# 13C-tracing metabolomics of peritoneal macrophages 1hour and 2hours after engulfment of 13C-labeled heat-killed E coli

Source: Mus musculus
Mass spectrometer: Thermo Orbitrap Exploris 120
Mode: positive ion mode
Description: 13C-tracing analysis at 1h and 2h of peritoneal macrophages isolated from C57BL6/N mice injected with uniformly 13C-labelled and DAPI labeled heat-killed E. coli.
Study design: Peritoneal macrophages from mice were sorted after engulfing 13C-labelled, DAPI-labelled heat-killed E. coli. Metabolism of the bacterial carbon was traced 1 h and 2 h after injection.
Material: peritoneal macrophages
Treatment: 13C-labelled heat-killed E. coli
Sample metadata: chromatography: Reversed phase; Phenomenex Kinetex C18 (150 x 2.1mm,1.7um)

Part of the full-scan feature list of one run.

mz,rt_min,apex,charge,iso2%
125.536,4.10,7.8e4,-,-
132.004,4.10,5.3e4,-,-
143.963,4.10,7.3e4,-,-
155.978,4.10,6.9e4,-,-
163.940,4.10,6.8e4,-,-
114.961,4.10,8.1e4,-,-
113.961,4.11,8.3e4,-,-
175.942,4.11,7.3e4,-,-
317.900,4.11,6.2e4,-,-
129.536,4.11,6.1e4,-,-
120.536,4.11,5.9e4,-,-
113.020,4.11,5.3e4,-,-
486.961,4.11,5.3e4,-,-
269.248,4.11,5.2e4,-,-
238.928,4.11,1.2e5,-,-
120.025,4.11,1.1e5,-,-
154.994,4.11,9.7e4,-,-
210.933,4.11,8.4e4,-,-
104.031,4.11,7.5e4,-,-
263.865,4.11,4.6e4,-,-
293.855,4.12,8.1e4,-,-
139.982,4.12,5.5e4,-,-
226.954,4.12,4.5e4,-,-
190.988,4.12,1.5e5,-,-
161.494,4.12,5.8e4,-,-
190.967,4.12,5.7e4,-,-
143.981,4.12,5.7e4,-,-
236.957,4.12,5.0e4,-,-
100.014,4.13,2.1e5,-,-
154.979,4.13,6.6e4,-,-
193.504,4.13,5.1e4,-,-
188.960,4.13,4.5e4,-,-
183.988,4.13,6.2e5,-,-
98.014,4.13,1.9e5,-,-
145.035,4.13,1.1e5,-,-
101.012,4.13,8.8e4,-,-
89.003,4.13,8.4e4,-,-
113.967,4.13,8.4e4,-,-
201.972,4.13,5.9e4,-,-
313.929,4.13,5.3e4,-,-
82.022,4.14,8.5e4,-,-
144.999,4.14,5.1e4,-,-
154.994,4.14,8.6e4,-,-
145.930,4.14,7.0e4,-,-
158.154,4.14,4.4e4,-,-
119.528,4.15,9.3e4,-,-
131.035,4.15,7.7e4,-,-
143.963,4.15,4.9e4,-,-
85.084,4.15,4.7e4,-,-
184.986,4.15,1.2e6,-,-
183.988,4.15,7.2e5,-,-
172.996,4.15,1.1e5,-,-
269.211,4.15,7.6e4,-,-
249.957,4.15,5.6e4,-,-
247.468,4.15,5.1e4,-,-
215.440,4.15,5.1e4,-,-
127.972,4.15,4.6e4,-,-
143.959,4.16,1.2e5,-,-
231.952,4.16,6.0e4,-,-
118.538,4.16,5.9e4,-,-
158.966,4.16,8.5e4,-,-
170.488,4.16,6.4e4,-,-
267.268,4.16,4.9e4,-,-
213.946,4.16,4.7e4,-,-
143.107,4.17,4.5e4,-,-
184.986,4.18,9.8e5,-,-
98.016,4.18,1.9e5,-,-
170.981,4.18,7.2e4,-,-
173.960,4.18,6.3e4,-,-
101.060,4.18,4.5e4,-,-
486.961,4.18,5.9e4,-,-
163.984,4.18,4.9e4,-,-
131.035,4.19,4.9e4,-,-
381.800,4.19,5.1e4,-,-
175.492,4.19,4.6e4,-,-
90.507,4.19,8.8e5,-,-
74.097,4.19,1.4e5,-,-
130.008,4.19,1.1e5,-,-
202.012,4.19,7.7e4,-,-
97.992,4.19,5.8e4,-,-
102.509,4.20,6.2e4,-,-
116.962,4.20,5.0e4,-,-
236.957,4.20,4.9e4,-,-
135.970,4.20,4.6e4,-,-
214.040,4.20,4.6e4,-,-
89.011,4.20,1.5e5,-,-
98.015,4.20,1.3e5,-,-
263.865,4.20,4.5e4,-,-
117.982,4.21,9.3e4,-,-
158.957,4.21,6.9e4,-,-
68.993,4.21,1.1e6,-,-
182.979,4.21,7.8e4,-,-
120.026,4.21,6.6e4,-,-
141.955,4.21,5.7e4,-,-
320.884,4.21,5.4e4,-,-
184.986,4.22,8.6e5,-,-
153.139,4.22,5.3e4,-,-
99.056,4.22,4.4e4,-,-
90.507,4.23,8.8e5,-,-
109.524,4.23,2.0e5,-,-
126.987,4.23,8.7e4,-,-
99.015,4.23,6.2e4,-,-
275.960,4.23,6.1e4,-,-
201.466,4.23,5.2e4,-,-
172.977,4.23,7.9e5,-,-
119.029,4.24,1.7e5,-,-
182.980,4.24,6.2e4,-,-
160.966,4.24,4.9e4,-,-
260.924,4.24,4.5e4,-,-
101.012,4.24,7.0e4,-,-
120.526,4.24,6.0e4,-,-
308.888,4.24,5.0e4,-,-
115.964,4.24,5.5e5,-,-
112.520,4.25,1.9e5,-,-
154.992,4.25,1.3e5,-,-
355.876,4.25,5.9e4,-,-
155.107,4.25,5.4e4,-,-
163.940,4.25,4.9e4,-,-
145.930,4.25,4.6e4,-,-
330.916,4.25,4.5e4,-,-
81.521,4.25,8.5e5,-,-
156.966,4.25,4.0e5,-,-
202.011,4.25,6.1e4,-,-
173.956,4.25,4.9e4,-,-
74.060,4.25,4.8e4,-,-
247.965,4.25,4.6e4,-,-
68.993,4.26,1.1e6,-,-
69.495,4.26,6.1e4,-,-
100.510,4.26,1.3e6,-,-
82.537,4.26,5.6e5,-,-
110.018,4.26,2.0e5,-,-
87.004,4.27,8.3e5,-,-
269.248,4.27,5.9e4,-,-
87.505,4.27,5.3e4,-,-
155.987,4.27,5.8e4,-,-
69.495,4.28,5.3e4,-,-
184.986,4.28,7.8e5,-,-
234.957,4.28,3.2e5,-,-
173.978,4.28,4.9e4,-,-
236.957,4.28,4.4e4,-,-
114.967,4.28,2.1e5,-,-
79.997,4.28,5.5e4,-,-
187.126,4.28,4.5e4,-,-
91.028,4.29,1.3e5,-,-
141.983,4.29,8.5e4,-,-
101.011,4.29,9.2e4,-,-
182.990,4.29,7.7e4,-,-
111.549,4.29,5.2e4,-,-
158.957,4.30,4.7e4,-,-
141.955,4.30,4.5e4,-,-
202.011,4.31,5.6e4,-,-
81.521,4.31,9.7e5,-,-
143.959,4.31,1.1e5,-,-
100.932,4.31,5.5e4,-,-
101.012,4.32,1.0e5,-,-
98.016,4.32,1.6e5,-,-
78.500,4.33,8.4e4,-,-
201.975,4.33,5.3e4,-,-
288.892,4.33,4.5e4,-,-
118.528,4.33,1.3e6,-,-
171.993,4.33,1.1e6,-,-
109.524,4.33,1.2e5,-,-
163.984,4.33,4.6e4,-,-
72.937,4.33,4.4e4,-,-
133.975,4.34,8.1e4,-,-
127.075,4.34,4.5e4,-,-
143.959,4.34,1.1e5,-,-
120.037,4.34,4.8e4,-,-
284.267,4.34,4.6e4,-,-
171.993,4.35,9.8e5,-,-
87.506,4.35,4.8e4,-,-
90.507,4.36,6.2e5,-,-
77.999,4.36,1.3e6,-,-
184.986,4.36,7.5e5,-,-
112.520,4.36,1.7e5,-,-
98.016,4.36,1.2e5,-,-
254.949,4.37,5.8e4,-,-
182.980,4.37,5.2e4,-,-
90.507,4.37,7.8e5,-,-
172.991,4.37,5.2e4,-,-
78.500,4.37,4.7e4,-,-
118.528,4.37,1.1e6,-,-
84.081,4.37,6.9e5,-,-
69.495,4.37,5.3e4,-,-
109.023,4.38,1.1e6,-,-
68.993,4.38,8.4e5,-,-
111.522,4.38,3.6e5,-,-
100.014,4.38,1.9e5,-,-
125.530,4.38,6.1e4,-,-
171.993,4.39,1.0e6,-,-
143.959,4.39,1.0e5,-,-
118.528,4.39,1.1e6,-,-
101.012,4.39,7.8e4,-,-
120.037,4.40,6.5e4,-,-
158.003,4.40,4.1e5,-,-
171.993,4.41,9.2e5,-,-
72.937,4.41,4.5e4,-,-
98.015,4.41,8.0e4,-,-
91.028,4.42,1.2e5,-,-
154.994,4.42,7.5e4,-,-
83.038,4.42,6.5e4,-,-
172.956,4.42,6.3e5,1,-
81.521,4.42,8.5e5,-,-
101.012,4.42,1.0e5,-,-
86.006,4.42,7.7e4,-,-
67.996,4.42,5.1e4,-,-
318.792,4.44,4.9e4,-,-
100.510,4.44,9.8e5,-,-
97.969,4.44,4.7e4,-,-
88.509,4.45,1.2e6,-,-
100.014,4.45,1.7e5,-,-
78.500,4.45,4.7e4,-,-
81.521,4.45,8.4e5,-,-
182.990,4.45,5.8e4,-,-
87.506,4.45,4.6e4,-,-
184.986,4.46,6.2e5,-,-
90.507,4.47,6.1e5,-,-
156.991,4.47,2.3e5,-,-
100.014,4.47,2.0e5,-,-
112.520,4.47,1.2e5,-,-
89.011,4.47,7.0e4,-,-
88.509,4.48,1.2e6,-,-
176.972,4.48,8.9e5,-,-
90.507,4.48,6.4e5,-,-
70.013,4.48,1.9e5,-,-
98.014,4.48,9.5e4,-,-
120.037,4.48,4.8e4,-,-
143.959,4.49,9.5e4,-,-
101.012,4.49,8.5e4,-,-
105.520,4.49,7.5e4,-,-
78.999,4.49,6.8e4,-,-
184.986,4.50,6.1e5,-,-
77.999,4.50,1.2e6,-,-
87.004,4.51,1.3e6,-,-
109.522,4.51,7.5e4,-,-
68.993,4.52,7.3e5,-,-
119.029,4.52,1.1e5,-,-
69.495,4.52,4.6e4,-,-
176.972,4.52,7.6e5,-,-
182.990,4.52,4.9e4,-,-
118.528,4.53,8.9e5,-,-
143.959,4.53,9.8e4,-,-
88.509,4.54,1.1e6,-,-
89.011,4.54,7.2e4,-,-
78.500,4.54,5.7e4,-,-
101.012,4.54,7.3e4,-,-
112.520,4.55,8.2e4,-,-
182.980,4.55,4.6e4,-,-
176.972,4.55,7.6e5,-,-
98.014,4.55,9.9e4,-,-
141.114,4.56,3.6e5,-,-
77.999,4.56,1.2e6,-,-
110.522,4.56,8.6e5,-,-
182.990,4.56,4.6e4,-,-
81.521,4.57,7.5e5,-,-
91.028,4.57,9.8e4,-,-
176.972,4.58,6.4e5,-,-
90.507,4.58,6.3e5,-,-
180.990,4.58,3.4e5,-,-
143.959,4.58,9.2e4,-,-
68.993,4.59,7.3e5,-,-
70.013,4.59,2.1e5,-,-
161.970,4.59,8.9e4,-,-
105.520,4.59,8.8e4,-,-
101.012,4.59,7.7e4,-,-
118.528,4.60,8.8e5,-,-
87.506,4.60,5.5e4,-,-
186.956,4.61,1.1e6,-,-
78.999,4.61,8.3e4,-,-
100.014,4.62,2.1e5,-,-
158.965,4.62,4.9e4,-,-
156.991,4.63,1.5e5,-,-
112.520,4.63,8.2e4,-,-
176.972,4.64,7.0e5,-,-
171.993,4.64,4.7e5,-,-
115.964,4.64,2.2e5,-,-
91.505,4.65,2.3e5,-,-
84.081,4.65,1.2e6,-,-
156.991,4.66,1.4e5,-,-
186.956,4.66,9.9e5,-,-
101.012,4.66,6.4e4,-,-
87.506,4.66,5.2e4,-,-
78.500,4.67,5.1e4,-,-
89.011,4.67,4.5e4,-,-
68.993,4.68,6.0e5,-,-
112.520,4.68,7.4e4,-,-
119.029,4.69,8.9e4,-,-
118.528,4.69,7.1e5,-,-
101.012,4.69,6.7e4,-,-
91.505,4.70,1.8e5,-,-
156.991,4.70,1.3e5,-,-
184.986,4.70,5.6e5,-,-
100.014,4.70,1.5e5,-,-
202.078,4.71,8.8e5,-,-
176.972,4.71,6.6e5,1,-
90.507,4.71,5.4e5,-,-
186.956,4.72,1.0e6,-,-
115.964,4.73,2.0e5,-,-
100.014,4.73,1.7e5,-,-
91.028,4.73,9.2e4,-,-
90.507,4.73,6.1e5,-,-
171.993,4.73,4.1e5,-,-
161.970,4.73,1.2e5,-,-
118.528,4.74,7.3e5,-,-
143.959,4.74,9.2e4,-,-
186.956,4.74,9.6e5,-,-
112.520,4.76,5.5e4,-,-
186.956,4.76,9.8e5,-,-
119.030,4.76,7.6e4,-,-
161.970,4.77,9.3e4,-,-
101.012,4.78,6.4e4,-,-
143.959,4.78,1.0e5,-,-
81.521,4.78,7.3e5,-,-
68.993,4.79,6.0e5,-,-
176.972,4.79,5.9e5,1,-
90.507,4.79,5.2e5,-,-
101.012,4.79,7.0e4,-,-
91.028,4.81,1.2e5,-,-
100.510,4.81,9.3e5,-,-
89.011,4.81,5.3e4,-,-
119.086,4.82,2.0e5,-,-
70.013,4.82,2.6e5,-,-
118.528,4.83,6.9e5,-,-
112.520,4.83,7.7e4,-,-
89.504,4.83,7.7e4,-,-
119.029,4.83,7.4e4,-,-
202.078,4.83,8.9e5,-,-
115.964,4.83,1.7e5,-,-
109.524,4.84,4.8e4,-,-
77.999,4.84,1.0e6,-,-
143.959,4.84,9.1e4,-,-
112.018,4.85,5.6e5,-,-
101.012,4.85,6.2e4,-,-
90.507,4.86,5.0e5,-,-
186.956,4.86,9.3e5,-,-
176.972,4.87,6.0e5,-,-
112.018,4.87,4.7e5,-,-
161.970,4.87,9.2e4,-,-
119.029,4.87,6.4e4,-,-
87.506,4.89,4.7e4,-,-
78.500,4.89,5.3e4,-,-
119.029,4.90,6.9e4,-,-
90.507,4.91,5.0e5,-,-
115.964,4.91,1.7e5,-,-
68.993,4.93,5.2e5,-,-
112.520,4.93,5.3e4,-,-
77.999,4.94,1.1e6,-,-
118.528,4.94,6.3e5,-,-
115.964,4.94,1.5e5,-,-
186.956,4.94,8.8e5,-,-
99.014,4.95,1.3e6,-,-
70.013,4.95,2.6e5,-,-
119.030,4.95,6.7e4,-,-
91.028,4.95,1.1e5,-,-
143.959,4.96,8.2e4,-,-
115.964,4.97,1.5e5,-,-
115.964,4.99,1.6e5,-,-
90.507,4.99,5.0e5,-,-
